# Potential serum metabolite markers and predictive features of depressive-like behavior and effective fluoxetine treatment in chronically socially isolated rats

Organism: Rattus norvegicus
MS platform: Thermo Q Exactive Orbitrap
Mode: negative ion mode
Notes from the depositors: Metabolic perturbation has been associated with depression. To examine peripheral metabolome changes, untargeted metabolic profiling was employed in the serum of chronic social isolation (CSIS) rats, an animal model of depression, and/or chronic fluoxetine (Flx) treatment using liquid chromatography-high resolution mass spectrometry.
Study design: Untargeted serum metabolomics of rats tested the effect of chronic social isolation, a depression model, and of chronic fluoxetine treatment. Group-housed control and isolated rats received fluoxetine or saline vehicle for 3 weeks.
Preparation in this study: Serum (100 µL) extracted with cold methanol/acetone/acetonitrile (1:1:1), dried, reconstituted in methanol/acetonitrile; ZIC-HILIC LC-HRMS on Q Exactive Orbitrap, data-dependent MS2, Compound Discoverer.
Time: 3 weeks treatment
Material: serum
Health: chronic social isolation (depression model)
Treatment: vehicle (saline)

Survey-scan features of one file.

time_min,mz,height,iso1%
5.52,244.060,4.8e4,-
5.52,311.050,3.6e4,-
5.52,495.117,3.5e4,-
5.52,371.006,3.2e4,-
5.52,164.837,3.2e4,-
5.52,525.105,3.1e4,-
5.52,280.950,2.5e4,-
5.52,357.055,2.5e4,-
5.52,124.042,2.4e4,-
5.52,60.767,2.3e4,-
5.52,408.960,2.2e4,-
5.52,69.761,1.9e4,-
5.52,391.099,1.7e4,-
5.52,361.087,1.2e4,-
5.52,120.998,1.2e4,-
5.57,475.066,5.3e4,-
5.57,89.047,4.1e4,-
5.57,320.018,4.0e4,-
5.57,513.137,4.0e4,-
5.57,244.029,3.9e4,-
5.57,505.077,2.8e4,-
5.57,525.270,2.6e4,-
5.57,373.002,2.6e4,-
5.57,402.115,2.6e4,-
5.57,85.030,2.3e4,-
5.57,397.067,1.9e4,-
5.57,79.957,1.6e4,-
5.57,153.032,1.6e4,-
5.57,151.027,1.6e4,-
5.57,123.972,1.5e4,-
5.57,301.021,1.4e4,-
5.57,127.871,1.3e4,-
5.57,111.010,1.2e4,-
5.57,158.848,7.5e3,-
5.63,91.004,4.4e5,-
5.63,484.067,3.7e5,19
5.63,424.103,2.7e5,16
5.63,66.010,1.4e5,-
5.63,173.010,1.2e5,-
5.63,536.209,8.9e4,-
5.63,318.021,8.6e4,-
5.63,758.355,4.2e4,-
5.63,152.999,3.5e4,-
5.63,583.256,2.6e4,-
5.63,232.001,2.5e4,-
5.63,159.034,2.3e4,-
5.63,554.315,2.0e4,-
5.63,297.956,2.0e4,-
5.63,265.011,1.3e4,-
5.69,160.041,2.9e5,-
5.69,197.809,1.8e5,-
5.69,261.007,1.7e5,12
5.69,195.811,1.3e5,-
5.69,269.067,9.8e4,16
5.69,158.047,7.5e4,-
5.69,135.972,6.9e4,-
5.69,188.987,6.4e4,-
5.69,133.015,4.5e4,-
5.69,246.992,4.1e4,-
5.69,324.975,3.3e4,-
5.69,89.034,2.8e4,-
5.69,201.803,1.9e4,-
5.69,125.874,1.7e4,-
5.69,232.993,1.4e4,-
5.69,303.233,1.4e4,-
5.69,60.000,1.3e4,-
5.69,155.953,8.9e3,-
5.69,106.006,8.1e3,-
5.69,193.816,8.0e3,-
5.69,150.993,7.9e3,-
5.74,173.058,3.8e5,6
5.74,86.000,3.2e5,-
5.74,231.099,2.0e5,9
5.74,96.010,1.0e5,-
5.74,155.047,6.5e4,-
5.74,533.144,6.0e4,-
5.74,473.181,5.7e4,-
5.74,138.032,3.9e4,-
5.74,217.053,3.0e4,-
5.74,259.963,1.9e4,-
5.74,599.262,1.3e4,-
5.74,294.094,1.2e4,-
5.74,156.006,1.0e4,-
5.74,80.975,9.6e3,-
5.74,68.014,9.1e3,-
5.74,263.058,7.2e3,-
5.80,92.035,2.0e5,-
5.80,308.117,1.9e5,15
5.80,232.976,1.6e5,8
5.80,83.025,9.9e4,-
5.80,282.135,7.9e4,-
5.80,470.349,6.6e4,-
5.80,619.272,6.5e4,34
5.80,157.038,5.4e4,-
5.80,362.101,5.0e4,-
5.80,93.010,4.0e4,-
5.80,507.165,3.9e4,-
5.80,89.015,3.8e4,-
5.80,236.972,3.6e4,-
5.80,281.248,2.9e4,-
